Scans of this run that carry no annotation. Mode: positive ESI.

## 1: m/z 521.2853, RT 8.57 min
Mass | Relative (%)
:-: | :-:
104.1077 | 10
109.1044 | 5
124.9996 | 6
176.9918 | 14
184.0734 | 39
185.0735 | 6
195.0037 | 21
327.2879 | 14
341.3039 | 5
423.3662 | 5
429.2339 | 6
447.2526 | 4
479.3128 | 8
481.3726 | 9
487.3651 | 7
487.8653 | 6
496.3716 | 6
498.8639 | 8
518.2927 | 8
518.3716 | 9
519.3094 | 10
521.2863 | 100

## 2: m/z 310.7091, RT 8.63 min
Mass | Relative (%)
:-: | :-:
97.9899 | 8
105.0680 | 7
133.1004 | 12
201.1642 | 5
215.1730 | 6
231.1627 | 9
232.1630 | 6
240.1624 | 69
249.1677 | 23
264.2680 | 6
267.1842 | 6
287.6938 | 9
290.1955 | 5
292.2616 | 18
296.6919 | 15
297.1971 | 6
299.2003 | 100
299.7035 | 63
300.2032 | 10
308.2036 | 24
308.7079 | 10
309.1836 | 5

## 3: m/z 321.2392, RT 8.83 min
Mass | Relative (%)
:-: | :-:
85.1048 | 5
105.0609 | 5
113.9655 | 5
116.9688 | 5
120.0863 | 5
121.0996 | 6
127.1134 | 7
139.0739 | 5
173.1332 | 6
175.1455 | 5
179.1371 | 5
186.0204 | 5
188.9052 | 5
217.2096 | 8
233.1783 | 11
288.6825 | 11
296.1967 | 8
299.9947 | 6
308.2093 | 8
317.1941 | 10
319.1985 | 6
321.2386 | 100

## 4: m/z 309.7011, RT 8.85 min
Mass | Relative (%)
:-: | :-:
157.0955 | 4
161.1340 | 4
175.1452 | 5
177.1295 | 5
203.1447 | 5
229.0952 | 4
230.1485 | 9
239.1573 | 47
248.1624 | 26
249.1628 | 6
257.1641 | 9
266.1711 | 7
286.8724 | 6
287.1599 | 5
295.6935 | 10
296.1900 | 7
298.1931 | 100
298.6956 | 39
299.1940 | 19
299.7000 | 5
307.1974 | 23
307.6870 | 7

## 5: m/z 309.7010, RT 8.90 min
Mass | Relative (%)
:-: | :-:
93.0710 | 6
122.1049 | 6
130.9998 | 5
134.1053 | 6
135.1151 | 6
181.1074 | 20
201.1615 | 11
218.1370 | 6
230.1536 | 10
239.1536 | 50
248.1592 | 37
257.1369 | 7
266.1708 | 21
286.6871 | 15
287.6899 | 7
298.1925 | 100
298.6980 | 43
299.2003 | 28
299.6946 | 7
302.3255 | 6
307.2010 | 29
307.7028 | 11

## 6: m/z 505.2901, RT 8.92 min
Mass | Relative (%)
:-: | :-:
176.9936 | 13
195.0009 | 10
251.0269 | 10
356.1819 | 5
455.3395 | 8
464.3354 | 5
467.3501 | 14
468.3589 | 4
473.3471 | 41
473.8492 | 20
474.3463 | 5
474.8481 | 4
482.3528 | 24
482.8546 | 11
483.3121 | 11
483.3591 | 5
483.8163 | 4
484.8543 | 14
485.3589 | 11
493.8637 | 6
501.3249 | 6
505.2893 | 100

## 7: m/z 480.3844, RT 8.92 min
Mass | Relative (%)
:-: | :-:
83.0876 | 2
95.0855 | 3
98.9840 | 17
116.9942 | 2
123.1183 | 2
155.0101 | 100
156.0114 | 4
173.0208 | 22
195.1785 | 2
229.0471 | 53
245.1867 | 2
253.2510 | 2
273.2195 | 2
311.2972 | 7
356.1775 | 4
409.2716 | 12
410.2761 | 2
422.3574 | 2
439.3592 | 17
440.3643 | 4
459.3283 | 5
473.3448 | 2

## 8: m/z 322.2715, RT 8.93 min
Mass | Relative (%)
:-: | :-:
97.9932 | 5
110.1060 | 5
134.0128 | 5
139.1104 | 7
163.1567 | 9
174.0430 | 10
201.1506 | 7
224.1551 | 5
242.1580 | 7
251.1635 | 10
254.1742 | 5
270.1407 | 13
272.1727 | 9
277.2119 | 7
280.6932 | 12
289.6883 | 8
292.1927 | 97
292.3350 | 5
292.6970 | 29
293.2099 | 10
309.2624 | 5
322.2698 | 100

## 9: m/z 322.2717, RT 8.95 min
Mass | Relative (%)
:-: | :-:
97.9911 | 9
107.0832 | 6
121.0989 | 9
137.0605 | 10
154.0821 | 5
201.1201 | 5
204.1771 | 6
210.9814 | 7
215.1768 | 12
229.1920 | 7
259.3047 | 8
260.1741 | 6
263.1671 | 6
272.1761 | 14
279.1405 | 11
280.6875 | 10
292.1903 | 100
292.6933 | 30
301.2000 | 8
302.1819 | 6
313.2449 | 7
322.2703 | 51

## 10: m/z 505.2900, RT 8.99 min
Mass | Relative (%)
:-: | :-:
99.1247 | 3
176.9899 | 8
195.0042 | 6
217.0517 | 3
224.9281 | 2
249.2592 | 2
251.0287 | 13
269.1095 | 2
289.9427 | 2
299.7949 | 2
336.2402 | 2
413.2447 | 6
414.2457 | 3
462.1147 | 3
473.8519 | 3
483.3154 | 4
486.3601 | 3
489.3064 | 2
502.3612 | 3
503.3297 | 2
503.3914 | 5
505.2904 | 100

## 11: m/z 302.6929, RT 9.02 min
Mass | Relative (%)
:-: | :-:
117.0682 | 5
141.0750 | 5
147.1187 | 9
173.1338 | 10
201.1617 | 4
205.1568 | 4
222.1472 | 6
241.1471 | 6
250.1580 | 7
259.1666 | 11
261.1277 | 10
270.1398 | 6
271.1722 | 7
280.1789 | 16
288.6848 | 25
289.1828 | 8
291.1334 | 7
291.1862 | 100
291.6870 | 39
292.1932 | 9
293.1774 | 8
300.1900 | 13

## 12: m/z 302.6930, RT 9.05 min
Mass | Relative (%)
:-: | :-:
134.0108 | 8
143.0342 | 9
149.1359 | 8
161.0487 | 10
171.1033 | 10
203.1723 | 9
208.1325 | 21
223.2101 | 9
241.1517 | 15
250.1543 | 12
251.1665 | 9
268.1734 | 9
269.1577 | 9
271.1810 | 26
280.1848 | 36
282.1889 | 8
291.1825 | 100
291.6853 | 35
292.1313 | 11
292.1878 | 22
300.1853 | 22
301.1218 | 14

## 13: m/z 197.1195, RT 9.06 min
Mass | Relative (%)
:-: | :-:
81.0711 | 21
82.9854 | 4
86.9673 | 5
95.0866 | 12
105.0722 | 6
109.0986 | 10
111.0812 | 4
112.9899 | 7
114.1009 | 4
116.9861 | 5
119.0924 | 4
123.1174 | 5
124.1164 | 4
126.9623 | 4
131.0019 | 55
149.0108 | 100
149.1355 | 5
150.9776 | 5
154.9670 | 6
163.1468 | 9
167.0193 | 27
197.1166 | 37

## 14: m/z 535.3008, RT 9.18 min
Mass | Relative (%)
:-: | :-:
81.0716 | 1
176.9920 | 6
195.0027 | 17
196.0008 | 1
254.1843 | 1
257.2249 | 1
260.8749 | 1
269.0410 | 2
341.3051 | 13
342.3062 | 2
343.3090 | 1
374.2609 | 1
443.2542 | 7
444.2570 | 2
461.2684 | 2
517.2932 | 2
526.3176 | 1
532.2965 | 2
532.3822 | 3
532.4553 | 1
533.3907 | 2
535.3007 | 100

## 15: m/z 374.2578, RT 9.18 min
Mass | Relative (%)
:-: | :-:
79.0556 | 4
81.0702 | 5
95.0875 | 6
121.1028 | 6
131.0021 | 10
133.0997 | 3
137.1304 | 3
149.0125 | 8
163.0786 | 2
167.0214 | 4
197.1222 | 7
206.1228 | 4
245.2250 | 8
263.2364 | 11
264.2382 | 5
319.1947 | 15
337.2056 | 36
337.2741 | 6
338.2118 | 5
355.2126 | 4
355.2815 | 3
374.2592 | 100

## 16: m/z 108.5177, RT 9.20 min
Mass | Relative (%)
:-: | :-:
87.0073 | 54
91.0556 | 29
96.0092 | 100
105.0270 | 14

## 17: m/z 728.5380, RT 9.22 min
Mass | Relative (%)
:-: | :-:
131.0026 | 2
197.1196 | 2
319.1947 | 3
320.2014 | 1
337.2034 | 6
374.2577 | 31
374.7603 | 12
375.2636 | 3
377.2654 | 100
378.2706 | 18
379.2689 | 2
551.3965 | 19
551.9011 | 13
552.3968 | 3
552.8998 | 2
553.3916 | 1

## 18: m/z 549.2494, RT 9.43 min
Mass | Relative (%)
:-: | :-:
104.1051 | 5
184.0730 | 31
405.2043 | 4
419.1897 | 5
419.2227 | 4
420.2390 | 3
421.2397 | 7
423.2154 | 4
433.2017 | 10
434.2057 | 4
447.2194 | 5
448.2225 | 6
449.2285 | 4
461.1909 | 5
462.2382 | 3
493.2604 | 6
494.2543 | 3
520.2477 | 3
521.2538 | 13
522.2587 | 9
547.3029 | 5
549.2493 | 100

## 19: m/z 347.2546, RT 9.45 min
Mass | Relative (%)
:-: | :-:
84.0804 | 9
110.0663 | 8
117.0940 | 9
123.0764 | 8
135.0380 | 9
135.0805 | 9
174.9879 | 8
175.1493 | 8
193.0793 | 8
193.8882 | 11
195.1428 | 6
199.1285 | 9
202.1090 | 8
223.0554 | 8
296.7387 | 12
299.6724 | 18
319.1838 | 8
325.8994 | 7
340.8547 | 8
343.3026 | 12
345.2351 | 25
347.2561 | 100

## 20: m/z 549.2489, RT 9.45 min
Mass | Relative (%)
:-: | :-:
104.1090 | 12
125.0010 | 6
184.0726 | 38
405.2042 | 7
407.2191 | 4
421.1927 | 3
422.2336 | 5
423.2170 | 4
433.2010 | 8
434.2072 | 3
448.2289 | 6
451.2134 | 5
461.1995 | 8
462.2517 | 3
493.2560 | 3
503.2501 | 4
521.2587 | 17
522.2605 | 7
525.2717 | 4
535.2723 | 5
547.2955 | 7
549.2495 | 100

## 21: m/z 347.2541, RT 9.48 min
Mass | Relative (%)
:-: | :-:
121.0340 | 15
133.1057 | 7
161.1353 | 4
162.1365 | 4
165.1334 | 7
199.1703 | 5
214.0675 | 6
231.1419 | 11
234.0616 | 5
246.9262 | 5
266.1227 | 4
289.1660 | 7
293.2087 | 4
301.8557 | 6
313.2008 | 8
314.3879 | 4
322.9075 | 4
329.3285 | 5
332.1408 | 6
332.2194 | 4
345.2516 | 10
347.2558 | 100

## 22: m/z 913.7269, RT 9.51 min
Mass | Relative (%)
:-: | :-:
123.1168 | 4
149.1337 | 5
177.1679 | 6
189.1606 | 5
191.1802 | 51
192.1815 | 9
201.1654 | 5
203.1779 | 25
204.1857 | 8
205.1961 | 7
231.2161 | 5
235.1713 | 5
249.1838 | 26
393.3487 | 11
411.3622 | 49
412.3662 | 16
439.3564 | 100
440.3600 | 40
441.3556 | 6
457.3615 | 8
458.3810 | 5
913.7166 | 10

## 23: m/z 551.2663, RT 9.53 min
Mass | Relative (%)
:-: | :-:
369.3367 | 4
392.1994 | 2
393.2019 | 3
407.2249 | 4
421.1987 | 4
422.2506 | 2
423.2522 | 6
435.2149 | 5
436.1943 | 2
436.2268 | 4
449.2223 | 2
451.2482 | 2
463.2140 | 6
464.2098 | 3
466.2319 | 2
494.2352 | 2
495.2649 | 4
505.2525 | 2
523.2669 | 12
524.2711 | 7
549.2417 | 2
551.2633 | 100

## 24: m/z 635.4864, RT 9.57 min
Mass | Relative (%)
:-: | :-:
147.1154 | 2
175.1409 | 2
185.0489 | 2
205.1111 | 2
265.0145 | 2
288.1920 | 2
294.0855 | 2
313.2811 | 2
314.1488 | 2
335.2151 | 4
337.2358 | 17
338.2316 | 2
359.2091 | 2
460.2292 | 2
526.0936 | 2
550.2453 | 2
553.2375 | 2
588.4598 | 3
615.3712 | 2
633.4720 | 62
633.5399 | 2
635.4847 | 100

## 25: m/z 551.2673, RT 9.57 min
Mass | Relative (%)
:-: | :-:
104.1069 | 4
156.1365 | 4
162.8138 | 3
228.1115 | 3
262.9809 | 3
266.9742 | 3
309.2849 | 3
330.1995 | 4
369.3313 | 7
393.2092 | 3
423.2497 | 7
435.2204 | 10
437.2167 | 3
441.3709 | 3
451.2715 | 3
463.2102 | 7
523.2676 | 12
524.2706 | 5
549.2438 | 5
549.3501 | 3
549.3979 | 5
551.2662 | 100

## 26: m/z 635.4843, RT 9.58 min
Mass | Relative (%)
:-: | :-:
155.0126 | 2
228.9422 | 1
256.9684 | 1
291.2433 | 1
314.2773 | 2
321.2427 | 1
335.2187 | 4
337.1902 | 2
337.2348 | 4
338.2453 | 1
389.3166 | 1
444.3142 | 1
479.7880 | 1
553.2388 | 2
575.3256 | 2
585.3954 | 2
588.4544 | 1
589.4598 | 3
629.3513 | 1
633.3861 | 4
633.4685 | 100
635.4822 | 39

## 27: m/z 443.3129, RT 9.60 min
Mass | Relative (%)
:-: | :-:
81.0745 | 5
95.0874 | 6
170.9818 | 5
203.1784 | 5
204.1840 | 4
205.1581 | 4
275.1572 | 4
285.1886 | 3
307.2493 | 3
317.2438 | 13
358.3398 | 3
406.3642 | 3
407.3979 | 3
410.0901 | 4
422.2747 | 6
423.3071 | 3
425.3388 | 8
427.3563 | 5
441.2006 | 3
441.2940 | 4
441.3733 | 4
443.3116 | 100

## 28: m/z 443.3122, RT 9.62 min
Mass | Relative (%)
:-: | :-:
95.0838 | 9
119.0899 | 11
123.0503 | 9
123.1074 | 8
127.0422 | 8
135.1170 | 8
155.0067 | 9
171.0854 | 10
174.0071 | 8
201.1531 | 8
203.1737 | 11
247.1680 | 8
275.1605 | 14
308.1246 | 33
309.1209 | 9
342.3087 | 10
359.3209 | 11
407.3285 | 12
424.3708 | 10
440.4244 | 9
441.3703 | 22
443.3080 | 100

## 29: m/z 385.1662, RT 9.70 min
Mass | Relative (%)
:-: | :-:
140.9848 | 40
153.9939 | 17
166.9995 | 17
176.9899 | 15
189.0020 | 56
207.0209 | 16
209.0103 | 16
223.0182 | 16
233.0810 | 17
235.0187 | 21
246.0611 | 16
251.0609 | 17
259.0341 | 19
263.0637 | 20
275.0523 | 22
285.1156 | 17
337.1720 | 17
345.6779 | 15
383.1698 | 44
383.3087 | 100
383.3822 | 19
385.1715 | 31

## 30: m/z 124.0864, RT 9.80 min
Mass | Relative (%)
:-: | :-:
115.9626 | 5
124.0870 | 100

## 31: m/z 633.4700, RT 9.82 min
Mass | Relative (%)
:-: | :-:
168.0705 | 1
211.9710 | 1
214.1137 | 1
220.0557 | 1
228.1253 | 1
234.1851 | 1
237.1815 | 1
272.9683 | 1
280.1342 | 1
299.2323 | 1
324.2292 | 1
339.2131 | 2
350.1719 | 1
353.2381 | 2
389.2046 | 2
428.3091 | 1
586.4172 | 1
615.4664 | 1
627.7092 | 2
630.4280 | 2
631.4410 | 6
633.4696 | 100

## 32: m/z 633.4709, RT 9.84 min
Mass | Relative (%)
:-: | :-:
119.0865 | 3
144.0617 | 3
160.1176 | 3
184.9915 | 3
203.1137 | 2
241.1070 | 2
312.0033 | 2
312.2599 | 2
313.2564 | 2
335.2146 | 3
337.2280 | 9
347.1837 | 2
351.0922 | 2
353.2237 | 3
441.2516 | 2
615.4901 | 2
619.4780 | 3
630.4582 | 3
631.2768 | 3
631.4441 | 13
631.9415 | 2
633.4689 | 100

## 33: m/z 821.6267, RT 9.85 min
Mass | Relative (%)
:-: | :-:
379.2810 | 100
380.2851 | 24
381.2852 | 2
465.3336 | 21
466.3378 | 6
640.4672 | 1
640.9683 | 1

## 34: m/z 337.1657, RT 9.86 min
Mass | Relative (%)
:-: | :-:
140.9932 | 7
148.9785 | 8
150.0792 | 5
169.0375 | 7
172.0241 | 6
173.0246 | 5
174.9858 | 9
183.0311 | 9
185.0105 | 13
189.0078 | 18
189.1291 | 5
191.0012 | 8
199.0010 | 8
201.0234 | 6
205.0540 | 6
225.0411 | 10
239.0575 | 8
292.2630 | 48
293.1064 | 6
335.1560 | 15
335.2631 | 6
337.1649 | 100

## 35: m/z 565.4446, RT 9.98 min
Mass | Relative (%)
:-: | :-:
131.0673 | 6
140.1058 | 4
163.1047 | 4
170.1537 | 4
184.0778 | 5
193.0145 | 4
195.0063 | 4
263.1463 | 3
263.2386 | 6
278.2239 | 4
293.2079 | 6
295.2284 | 5
333.2407 | 4
336.1786 | 5
336.3048 | 4
344.8383 | 4
423.3629 | 6
445.2359 | 4
552.7891 | 4
562.4904 | 15
563.5120 | 6
565.4443 | 100

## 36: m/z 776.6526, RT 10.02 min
Mass | Relative (%)
:-: | :-:
142.9935 | 2
181.1996 | 1
184.0747 | 12
264.0273 | 1
269.0462 | 1
300.1429 | 1
319.1932 | 2
328.2240 | 1
337.2103 | 5
349.2803 | 1
350.2307 | 1
350.3022 | 100
351.3044 | 25
355.6866 | 1
433.2995 | 1
502.3340 | 1
553.6699 | 1
613.4310 | 1
753.9880 | 2
773.4855 | 1
774.4835 | 1
774.5931 | 1

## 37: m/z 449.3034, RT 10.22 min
Mass | Relative (%)
:-: | :-:
98.9835 | 14
109.1002 | 30
123.1192 | 11
130.0355 | 13
155.0097 | 61
156.0208 | 11
165.0891 | 18
169.1489 | 11
183.0406 | 100
184.9495 | 15
201.0517 | 49
203.1145 | 11
332.1232 | 11
369.3758 | 16
370.3553 | 17
387.1946 | 11
409.1883 | 20
429.3770 | 47
446.3953 | 55
447.2898 | 25
447.4178 | 16
449.3008 | 47

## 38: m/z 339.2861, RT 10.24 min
Mass | Relative (%)
:-: | :-:
97.0966 | 11
100.0725 | 12
107.0916 | 8
177.1620 | 7
179.0184 | 8
185.8696 | 8
209.0871 | 8
223.1695 | 9
233.8987 | 8
237.1376 | 9
241.0413 | 13
277.8818 | 13
289.1746 | 8
295.1970 | 11
301.0671 | 8
311.7084 | 12
316.1377 | 9
322.2484 | 9
337.1613 | 9
337.2704 | 100
337.3604 | 9
339.2855 | 85

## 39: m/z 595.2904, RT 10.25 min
Mass | Relative (%)
:-: | :-:
434.2132 | 7
446.2128 | 5
447.2169 | 7
459.2159 | 4
460.2253 | 4
461.2391 | 6
462.2398 | 9
463.2530 | 4
493.2534 | 4
505.2245 | 6
507.2314 | 6
508.2423 | 4
521.2538 | 4
533.2513 | 16
534.2546 | 6
535.2690 | 13
536.2664 | 6
566.2453 | 5
592.4671 | 9
593.2752 | 100
593.4486 | 5
595.2910 | 85

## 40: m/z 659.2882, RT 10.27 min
Mass | Relative (%)
:-: | :-:
95.0893 | 2
137.0571 | 2
160.1274 | 2
175.0286 | 2
209.0998 | 2
214.0367 | 2
216.0596 | 3
220.1837 | 3
279.2522 | 3
300.2863 | 2
339.2435 | 2
347.2725 | 3
351.2195 | 2
357.2694 | 2
377.9161 | 2
483.2677 | 2
500.2997 | 2
639.3073 | 5
640.5346 | 2
652.9075 | 3
657.4633 | 3
659.2841 | 100

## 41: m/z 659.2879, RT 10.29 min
Mass | Relative (%)
:-: | :-:
121.1031 | 4
185.0753 | 3
185.0903 | 3
237.1451 | 3
289.9470 | 3
337.0117 | 5
338.0152 | 3
356.2635 | 3
391.8848 | 3
412.0705 | 3
485.3555 | 3
526.1794 | 5
573.0333 | 3
595.5109 | 3
614.4362 | 3
638.2622 | 5
639.3207 | 9
655.4584 | 5
656.4513 | 9
657.4323 | 5
657.5120 | 3
659.2922 | 100

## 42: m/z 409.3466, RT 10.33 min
Mass | Relative (%)
:-: | :-:
105.0694 | 16
107.0834 | 14
109.1029 | 15
123.1162 | 12
133.1007 | 12
150.1225 | 11
156.1449 | 14
160.0183 | 13
161.1328 | 15
173.9953 | 15
174.9312 | 17
197.0597 | 21
204.1621 | 18
209.7844 | 18
228.1853 | 11
231.2103 | 22
243.2074 | 12
289.2205 | 23
329.2886 | 15
337.1926 | 18
407.2683 | 32
409.3447 | 100

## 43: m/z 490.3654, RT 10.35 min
Mass | Relative (%)
:-: | :-:
124.9408 | 10
165.0881 | 8
170.9803 | 24
172.0106 | 8
182.9735 | 13
215.1001 | 8
253.1473 | 11
356.0243 | 10
363.1789 | 8
411.0929 | 9
429.3409 | 13
447.2202 | 38
448.2336 | 13
449.3401 | 100
450.3001 | 9
450.3447 | 28
451.3460 | 10
467.3461 | 80
468.3469 | 22
469.3433 | 8
487.3665 | 68
488.3721 | 17

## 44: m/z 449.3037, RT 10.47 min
Mass | Relative (%)
:-: | :-:
86.0962 | 6
98.9837 | 25
110.1034 | 7
121.0976 | 6
123.1187 | 8
155.0111 | 77
156.0116 | 15
157.0092 | 9
178.0530 | 10
183.0407 | 100
187.1142 | 7
200.1536 | 8
201.0514 | 16
238.0759 | 7
246.1577 | 6
404.8292 | 6
410.8120 | 8
429.3854 | 7
446.4298 | 6
447.2716 | 7
447.3241 | 7
449.3014 | 38

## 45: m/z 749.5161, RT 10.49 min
Mass | Relative (%)
:-: | :-:
162.0758 | 3
184.0721 | 3
186.0763 | 3
203.0233 | 3
203.1761 | 4
314.1409 | 3
325.1759 | 3
364.2591 | 4
365.2628 | 19
389.1935 | 3
399.2207 | 3
407.2397 | 9
408.2387 | 3
440.9774 | 3
456.1741 | 3
555.7272 | 3
633.1349 | 4
745.5590 | 4
746.3871 | 4
746.4781 | 4
747.4811 | 4
749.5175 | 100

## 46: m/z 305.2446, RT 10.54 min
Mass | Relative (%)
:-: | :-:
91.0549 | 3
143.0924 | 5
159.1158 | 4
161.1313 | 3
180.1047 | 8
187.0314 | 4
258.0932 | 2
289.2522 | 4
305.2431 | 100

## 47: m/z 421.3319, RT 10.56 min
Mass | Relative (%)
:-: | :-:
81.0733 | 8
121.0974 | 8
123.0432 | 100
135.1136 | 6
137.0613 | 15
139.1149 | 6
151.0788 | 7
155.0063 | 9
161.0983 | 6
203.1808 | 7
250.9696 | 7
310.2510 | 6
347.2958 | 10
357.2838 | 7
375.2867 | 64
376.2881 | 14
381.3108 | 8
403.3532 | 27
404.3604 | 10
419.2677 | 16
419.3918 | 7
421.3330 | 44

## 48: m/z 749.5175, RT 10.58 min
Mass | Relative (%)
:-: | :-:
141.0728 | 1
184.0718 | 1
185.0671 | 1
223.1326 | 1
262.1776 | 1
275.9926 | 1
313.2661 | 1
337.2359 | 11
338.2370 | 1
349.2740 | 2
350.2713 | 1
391.2786 | 8
392.2820 | 2
435.2711 | 14
436.2711 | 2
569.4608 | 1
731.6086 | 1
742.7142 | 1
746.5049 | 2
746.5928 | 1
747.4730 | 1
749.5211 | 100

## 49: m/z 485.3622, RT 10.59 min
Mass | Relative (%)
:-: | :-:
81.0675 | 2
125.0174 | 2
137.0584 | 3
149.0075 | 2
155.0109 | 2
170.9775 | 2
183.0409 | 3
203.0432 | 2
242.1628 | 3
281.0394 | 2
365.9817 | 3
390.2833 | 2
400.2299 | 2
401.2822 | 3
403.0583 | 2
419.0596 | 3
466.3374 | 3
467.2555 | 2
482.3618 | 9
483.2892 | 6
483.3451 | 100
485.3584 | 61

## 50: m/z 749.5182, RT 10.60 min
Mass | Relative (%)
:-: | :-:
102.0904 | 3
124.9984 | 2
184.0730 | 7
203.0245 | 2
312.3177 | 3
337.2198 | 3
337.2456 | 4
358.3022 | 3
377.3121 | 3
391.2771 | 5
392.2892 | 3
435.2378 | 3
435.2674 | 9
437.2656 | 2
579.3102 | 3
745.5206 | 3
746.4530 | 3
746.5267 | 3
746.5660 | 4
747.4842 | 7
747.5941 | 3
749.5210 | 100

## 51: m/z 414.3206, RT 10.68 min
Mass | Relative (%)
:-: | :-:
84.0466 | 6
98.0579 | 4
102.0533 | 10
112.0288 | 5
130.0501 | 85
131.0541 | 8
137.0571 | 4
150.9793 | 4
172.0600 | 4
190.0714 | 45
191.0710 | 4
199.1519 | 6
203.1860 | 7
242.1743 | 28
267.2658 | 4
272.1638 | 4
302.1981 | 36
303.2044 | 8
304.2024 | 4
349.2556 | 4
403.3242 | 5
414.3221 | 100

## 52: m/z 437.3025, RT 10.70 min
Mass | Relative (%)
:-: | :-:
80.9473 | 10
98.9868 | 15
122.1029 | 7
125.0611 | 6
127.0189 | 11
135.1180 | 6
153.0400 | 6
153.0559 | 7
154.9867 | 6
155.0099 | 46
159.0664 | 6
183.0427 | 100
207.1377 | 8
215.1780 | 6
221.8293 | 6
251.1935 | 7
252.1612 | 24
253.1615 | 7
311.2964 | 14
343.3048 | 6
391.2932 | 6
437.2983 | 47

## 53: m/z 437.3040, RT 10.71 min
Mass | Relative (%)
:-: | :-:
97.0996 | 11
98.9852 | 16
100.9873 | 4
112.0603 | 6
125.1325 | 5
135.1180 | 8
155.0090 | 30
167.1815 | 5
173.1305 | 4
183.0410 | 100
184.0404 | 8
211.0178 | 5
271.1652 | 5
291.2487 | 4
311.2939 | 13
319.8885 | 5
339.2840 | 4
355.1675 | 4
417.0676 | 4
427.7445 | 6
435.2979 | 5
437.3008 | 37

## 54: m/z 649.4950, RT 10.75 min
Mass | Relative (%)
:-: | :-:
92.9843 | 5
173.0314 | 5
183.0316 | 6
217.0883 | 4
240.2590 | 5
247.2306 | 4
252.2627 | 5
270.2795 | 5
280.9653 | 4
294.2793 | 9
305.2497 | 4
312.2899 | 6
337.2338 | 5
353.1669 | 8
355.1735 | 4
379.2761 | 4
456.4904 | 4
508.4752 | 100
509.4794 | 38
646.4658 | 8
647.4755 | 6
649.4954 | 51

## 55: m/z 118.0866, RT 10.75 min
Mass | Relative (%)
:-: | :-:
76.9331 | 15
118.0875 | 100

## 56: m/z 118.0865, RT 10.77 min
Mass | Relative (%)
:-: | :-:
101.0576 | 6
118.0856 | 100

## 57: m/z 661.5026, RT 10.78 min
Mass | Relative (%)
:-: | :-:
164.9310 | 3
223.0271 | 3
245.1522 | 3
279.2304 | 3
333.1261 | 3
337.2332 | 47
338.2422 | 10
339.3076 | 4
344.1468 | 4
347.2575 | 6
365.2647 | 4
373.2743 | 3
382.3405 | 3
523.4646 | 4
524.4673 | 3
541.2749 | 3
615.5593 | 3
643.4277 | 3
644.8871 | 3
658.5027 | 5
659.4887 | 13
661.5012 | 100

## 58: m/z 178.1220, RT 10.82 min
Mass | Relative (%)
:-: | :-:
94.8998 | 9
118.9429 | 7
119.0509 | 17
120.0504 | 6
121.0632 | 9
131.0025 | 9
135.9281 | 10
153.0663 | 10
178.1204 | 100

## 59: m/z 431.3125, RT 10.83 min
Mass | Relative (%)
:-: | :-:
101.0591 | 3
123.0447 | 3
157.0991 | 4
174.0894 | 3
202.1202 | 4
203.1131 | 3
207.9752 | 3
216.1404 | 15
217.1414 | 4
225.1214 | 3
228.1310 | 2
246.8668 | 3
259.1267 | 4
315.2196 | 3
317.6877 | 3
319.1395 | 4
361.1944 | 2
375.2073 | 4
392.1979 | 3
417.2590 | 3
429.3683 | 4
431.3099 | 100

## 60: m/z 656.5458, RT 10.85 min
Mass | Relative (%)
:-: | :-:
81.0685 | 3
95.0842 | 6
109.1006 | 4
121.0633 | 3
121.1021 | 3
147.1217 | 4
165.1245 | 3
179.1417 | 3
261.2204 | 12
279.2321 | 25
297.2423 | 21
307.2682 | 3
315.2502 | 24
316.2530 | 5
325.2721 | 13
337.1660 | 3
337.2346 | 100
338.2434 | 5
347.2542 | 16
397.6793 | 3
653.3728 | 3
653.4326 | 4

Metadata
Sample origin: Mus musculus
Acquired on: maXis
Preparation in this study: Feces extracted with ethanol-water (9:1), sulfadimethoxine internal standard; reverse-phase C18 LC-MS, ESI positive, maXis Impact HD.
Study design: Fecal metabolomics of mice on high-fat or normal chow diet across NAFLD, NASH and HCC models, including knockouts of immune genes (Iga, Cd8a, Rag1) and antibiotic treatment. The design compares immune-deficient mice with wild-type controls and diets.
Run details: antibiotics: none; method: reverse phase C18, ESI positive, maXis Impact HD; extract: ethanol-water (9:1); treatment: normal chow diet; material: feces; strain: C57Bl/6; genotype: wild type; time: 6 months
Project: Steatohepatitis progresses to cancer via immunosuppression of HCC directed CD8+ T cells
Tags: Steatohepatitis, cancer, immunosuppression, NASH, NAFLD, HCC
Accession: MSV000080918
